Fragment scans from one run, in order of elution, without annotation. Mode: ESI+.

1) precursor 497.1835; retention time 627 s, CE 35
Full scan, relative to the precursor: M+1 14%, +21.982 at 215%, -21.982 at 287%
Large, above 10% of base peak: 271.0725

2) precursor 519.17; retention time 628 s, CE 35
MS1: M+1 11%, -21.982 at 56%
Large, above 10% of base peak: 271.1011 | Small, below 10%: 253.1086

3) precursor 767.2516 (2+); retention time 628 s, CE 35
Large, above 10% of base peak: 519.2159, 1015.2488

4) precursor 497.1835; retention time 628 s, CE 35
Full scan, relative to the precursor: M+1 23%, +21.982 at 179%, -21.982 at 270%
Large, above 10% of base peak: 271.0956

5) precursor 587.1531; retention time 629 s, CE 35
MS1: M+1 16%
Large, above 10% of base peak: 519.2563

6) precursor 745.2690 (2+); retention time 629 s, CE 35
Large, above 10% of base peak: 722.1799, 835.0403, 699.0865, 903.3161, 971.2170, 632.1668, 925.3973, 723.2172, 789.1650, 490.2512, 654.8975, 1015.5059, 338.7877, 779.3835 | Small, below 10%: 481.4036, 700.6520, 519.4876, 609.4788, 856.9036, 953.4826, 835.8156, 902.6912

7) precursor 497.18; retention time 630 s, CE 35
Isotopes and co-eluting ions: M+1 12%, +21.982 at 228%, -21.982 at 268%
Large, above 10% of base peak: 271.0938

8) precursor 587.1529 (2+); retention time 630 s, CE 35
Large, above 10% of base peak: 519.2422, 655.0226

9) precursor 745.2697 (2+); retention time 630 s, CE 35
Large, above 10% of base peak: 699.2109, 835.3533, 609.0501, 577.3821, 562.9372, 220.1761, 1053.1616 | Small, below 10%: 677.2224, 676.6060, 598.0207, 479.3694, 1300.0104, 729.2817, 655.4568, 442.9199, 520.2839

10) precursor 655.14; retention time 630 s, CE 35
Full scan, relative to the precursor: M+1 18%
Large, above 10% of base peak: 519.2286, 587.1570 | Small, below 10%: 609.2075

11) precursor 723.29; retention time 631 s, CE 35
Large, above 10% of base peak: 587.1529, 677.1470, 655.0246, 519.1747

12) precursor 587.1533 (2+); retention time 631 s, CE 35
Large, above 10% of base peak: 519.2739, 655.0191

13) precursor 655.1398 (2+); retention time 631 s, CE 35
Large, above 10% of base peak: 519.2662, 587.1533, 609.1702

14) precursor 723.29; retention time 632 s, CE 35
Large, above 10% of base peak: 587.1705, 677.0446, 654.9984, 519.2316

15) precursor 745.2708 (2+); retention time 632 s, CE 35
Large, above 10% of base peak: 677.1840, 699.0486, 609.1823, 519.3655, 504.9908, 541.3022 | Small, below 10%: 545.9998, 583.2547, 563.2476, 337.5775, 631.2029, 715.0972, 577.1907, 568.4863

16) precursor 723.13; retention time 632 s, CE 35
Large, above 10% of base peak: 587.1215, 677.1179, 655.0214, 519.2353

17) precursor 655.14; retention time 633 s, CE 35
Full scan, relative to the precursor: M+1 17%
Large, above 10% of base peak: 519.2308, 587.0438, 609.1807

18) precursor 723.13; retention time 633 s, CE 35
Large, above 10% of base peak: 587.1242, 677.0607, 655.0225, 519.2734

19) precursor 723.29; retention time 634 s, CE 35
Large, above 10% of base peak: 587.1796, 677.1417, 654.9736, 519.2497 | Small, below 10%: 700.0373

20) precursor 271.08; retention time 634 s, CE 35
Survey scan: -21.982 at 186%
Large, above 10% of base peak: 253.0676, 254.1266, 198.1071, 227.0278 | Small, below 10%: 200.1090

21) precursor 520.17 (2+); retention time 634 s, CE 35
Large, above 10% of base peak: 271.1215, 272.1278 | Small, below 10%: 253.0799

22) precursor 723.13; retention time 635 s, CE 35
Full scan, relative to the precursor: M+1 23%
Large, above 10% of base peak: 587.1333, 677.0718, 655.0037, 519.4047

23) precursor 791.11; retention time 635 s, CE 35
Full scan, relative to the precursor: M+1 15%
Large, above 10% of base peak: 744.9332, 655.0549, 519.1913, 773.0925, 723.3098, 520.2096, 542.2878, 757.1366, 774.4868, 521.3125, 718.9221 | Small, below 10%: 773.8351, 746.6852, 587.2572, 731.6534, 761.3626, 767.5284, 762.5108, 541.4581, 768.8747, 532.5886, 543.2770

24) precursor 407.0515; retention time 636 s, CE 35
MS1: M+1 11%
Large, above 10% of base peak: 339.0480 | Small, below 10%: 271.0918

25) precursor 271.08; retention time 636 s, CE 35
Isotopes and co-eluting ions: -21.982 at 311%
Large, above 10% of base peak: 253.0731, 254.0544, 198.1250, 227.0602 | Small, below 10%: 200.0779

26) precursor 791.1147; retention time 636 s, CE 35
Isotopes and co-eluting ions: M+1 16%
Large, above 10% of base peak: 655.1025, 745.0784, 723.0200, 773.2986, 520.2708, 519.1264, 541.3227, 774.4571 | Small, below 10%: 761.2064, 731.5555, 677.2365, 699.2249, 521.1624, 737.3909, 550.1846, 678.0938, 517.3872

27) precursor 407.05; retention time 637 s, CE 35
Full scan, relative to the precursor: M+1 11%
Large, above 10% of base peak: 339.0248 | Small, below 10%: 271.1076

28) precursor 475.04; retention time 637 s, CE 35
Large, above 10% of base peak: 339.0074, 406.9927, 249.0947

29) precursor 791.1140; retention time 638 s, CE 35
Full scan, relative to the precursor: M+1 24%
Large, above 10% of base peak: 655.0537, 745.1158, 773.1403, 723.2873, 774.1885, 519.3510, 520.4181, 722.6631, 731.2822, 542.3626 | Small, below 10%: 543.3461, 756.3555, 596.4889, 271.2495, 236.8211, 494.2275, 534.6604, 569.1842, 684.2917, 521.3323, 568.1520

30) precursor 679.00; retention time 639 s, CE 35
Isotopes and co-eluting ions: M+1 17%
Large, above 10% of base peak: 542.8769, 610.8653, 632.8524, 407.0498 | Small, below 10%: 474.9579

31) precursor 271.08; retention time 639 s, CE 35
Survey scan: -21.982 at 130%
Large, above 10% of base peak: 253.0559, 254.1162, 198.0119 | Small, below 10%: 227.0802, 200.0745

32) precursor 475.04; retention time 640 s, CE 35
Large, above 10% of base peak: 339.0094, 407.0005, 249.1177

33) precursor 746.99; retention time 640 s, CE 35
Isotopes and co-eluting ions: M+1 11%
Large, above 10% of base peak: 610.8666, 700.7175, 679.0676, 493.2667, 579.1987, 678.3071, 567.1447, 406.7874, 519.1884, 563.0111, 701.5582, 475.1337 | Small, below 10%: 542.8840, 578.1129, 699.0883, 507.1141, 499.1197

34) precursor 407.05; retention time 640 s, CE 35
Large, above 10% of base peak: 339.0635 | Small, below 10%: 271.1943

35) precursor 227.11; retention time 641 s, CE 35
Large, above 10% of base peak: 210.1019, 209.1149, 158.8562, 180.0211 | Small, below 10%: 156.0199, 137.9462, 109.9945

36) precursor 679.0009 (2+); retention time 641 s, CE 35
Large, above 10% of base peak: 542.8619, 610.8806, 632.8420, 406.9648 | Small, below 10%: 474.9570, 837.1706

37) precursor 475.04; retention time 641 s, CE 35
Large, above 10% of base peak: 339.0388, 406.9431, 249.1743

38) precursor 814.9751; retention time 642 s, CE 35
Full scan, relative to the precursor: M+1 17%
Large, above 10% of base peak: 678.7322, 768.7520, 747.0649, 542.8290, 610.8583, 632.9116, 701.0886 | Small, below 10%: 474.8440, 635.4688, 497.1733

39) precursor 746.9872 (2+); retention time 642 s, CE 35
Large, above 10% of base peak: 610.8146, 700.7694 | Small, below 10%: 542.9891, 1467.9052, 407.1680, 678.4527, 689.0602

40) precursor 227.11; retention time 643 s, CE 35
Large, above 10% of base peak: 210.0248, 209.0636, 158.9153, 180.0751 | Small, below 10%: 137.9277, 110.0245, 156.1134

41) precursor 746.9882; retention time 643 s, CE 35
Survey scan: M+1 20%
Large, above 10% of base peak: 610.9741, 678.5783, 542.9177, 475.0386, 701.0205 | Small, below 10%: 700.4193, 579.3295, 510.3795, 550.3597, 656.4821, 610.3654

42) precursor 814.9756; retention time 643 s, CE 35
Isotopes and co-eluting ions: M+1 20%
Large, above 10% of base peak: 678.9349, 768.7374, 610.9365, 542.9154, 746.8368, 632.9047, 474.8791, 746.0576 | Small, below 10%: 700.6565, 733.1871, 406.9590, 595.3985

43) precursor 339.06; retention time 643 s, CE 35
Large, above 10% of base peak: 271.0857

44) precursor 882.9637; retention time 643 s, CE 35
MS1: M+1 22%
Large, above 10% of base peak: 836.7643, 610.9680, 746.8843 | Small, below 10%: 461.0439, 789.1083, 814.5731, 719.4046, 700.9226, 859.8681

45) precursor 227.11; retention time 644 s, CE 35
Large, above 10% of base peak: 210.1274, 209.1221, 158.9357, 180.0807 | Small, below 10%: 109.9760, 137.8603, 156.0887

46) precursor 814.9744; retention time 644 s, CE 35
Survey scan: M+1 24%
Large, above 10% of base peak: 745.9510, 743.2191, 747.1549, 768.5712, 720.9896, 266.0144, 797.4579, 796.4284, 573.2541, 798.7130, 700.0076, 786.1910 | Small, below 10%: 542.8586, 732.4995, 653.3431

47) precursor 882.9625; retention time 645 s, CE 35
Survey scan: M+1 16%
Large, above 10% of base peak: 836.7397, 746.7703, 859.7469, 610.7278, 814.8309 | Small, below 10%: 700.7053, 781.2653, 678.6301, 730.8165, 792.2055, 848.2562

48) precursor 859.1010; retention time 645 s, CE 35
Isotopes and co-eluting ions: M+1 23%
Large, above 10% of base peak: 812.9901, 723.1264, 791.2593, 587.1548, 677.1102 | Small, below 10%: 655.1193, 766.7618, 790.6533, 722.4731, 613.1769

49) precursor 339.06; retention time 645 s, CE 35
Large, above 10% of base peak: 271.0800

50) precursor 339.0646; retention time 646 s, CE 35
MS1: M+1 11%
Large, above 10% of base peak: 271.0657

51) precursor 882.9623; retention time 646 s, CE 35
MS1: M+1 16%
Large, above 10% of base peak: 746.7446, 859.9372, 837.1744, 737.0082, 543.0801, 823.4949, 611.2094, 569.2127, 444.3304, 836.4737, 747.4348, 683.9985, 705.6558, 627.4714, 815.4045, 678.2339, 850.9666, 865.1046

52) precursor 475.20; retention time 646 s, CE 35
Large, above 10% of base peak: 339.0403, 406.9524, 249.1808

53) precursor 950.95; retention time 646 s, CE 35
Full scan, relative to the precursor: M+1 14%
Large, above 10% of base peak: 904.8781, 814.8893, 858.8354, 768.5491, 769.1895, 890.9433, 882.5972 | Small, below 10%: 581.6001, 837.0688, 804.5429, 922.2381, 883.4645, 782.3878, 777.2051, 611.0995, 422.2096, 794.2244, 666.8387, 906.0646

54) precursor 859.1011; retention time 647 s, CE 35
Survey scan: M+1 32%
Large, above 10% of base peak: 812.8954, 723.0027, 790.9797, 587.1782, 836.0563, 677.2433 | Small, below 10%: 744.9615, 767.0391, 655.1710, 611.1522, 790.3778, 696.9982

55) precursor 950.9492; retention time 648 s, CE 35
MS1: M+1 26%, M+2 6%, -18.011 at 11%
Large, above 10% of base peak: 904.7711, 814.9037, 882.6143, 927.8862, 609.7621, 789.3171, 922.1839, 543.0901, 933.9028, 708.3807, 893.8509, 769.1871, 907.8461, 610.8349, 582.6461, 883.3398 | Small, below 10%: 523.5454, 670.2982, 821.2773, 809.2009, 564.9607, 679.6037

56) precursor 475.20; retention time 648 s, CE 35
Large, above 10% of base peak: 339.0263, 407.0595, 249.0724

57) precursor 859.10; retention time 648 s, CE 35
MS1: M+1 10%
Large, above 10% of base peak: 722.9442, 813.0589, 791.2477, 767.0332, 654.8755, 812.4164, 790.5507, 677.1225 | Small, below 10%: 573.4666, 587.1763, 835.4859, 824.9898, 849.6769, 435.2311, 723.5561, 697.4200

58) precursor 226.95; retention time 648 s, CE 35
Large, above 10% of base peak: 210.0413, 209.0468, 158.8706 | Small, below 10%: 180.0354, 137.8914, 156.1478, 110.0383

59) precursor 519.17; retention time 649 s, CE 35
Large, above 10% of base peak: 271.1462 | Small, below 10%: 253.0760

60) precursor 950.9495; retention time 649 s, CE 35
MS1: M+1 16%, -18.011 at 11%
Large, above 10% of base peak: 904.9499, 815.0048, 927.8403, 881.9954, 858.6776, 723.9099, 847.1535, 747.1492, 861.2297, 888.5296, 916.3844, 543.2622, 768.9238 | Small, below 10%: 789.3221, 800.7230, 910.1587, 700.8193, 775.3702, 725.3613, 893.8969, 917.3450, 790.2139

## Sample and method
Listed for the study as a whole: food metagenome, blank sample
MS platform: LTQ-FT (Thermo Fisher Scientific)
Run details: organism: food metagenome; food: Pork sausage Vienna
Dataset: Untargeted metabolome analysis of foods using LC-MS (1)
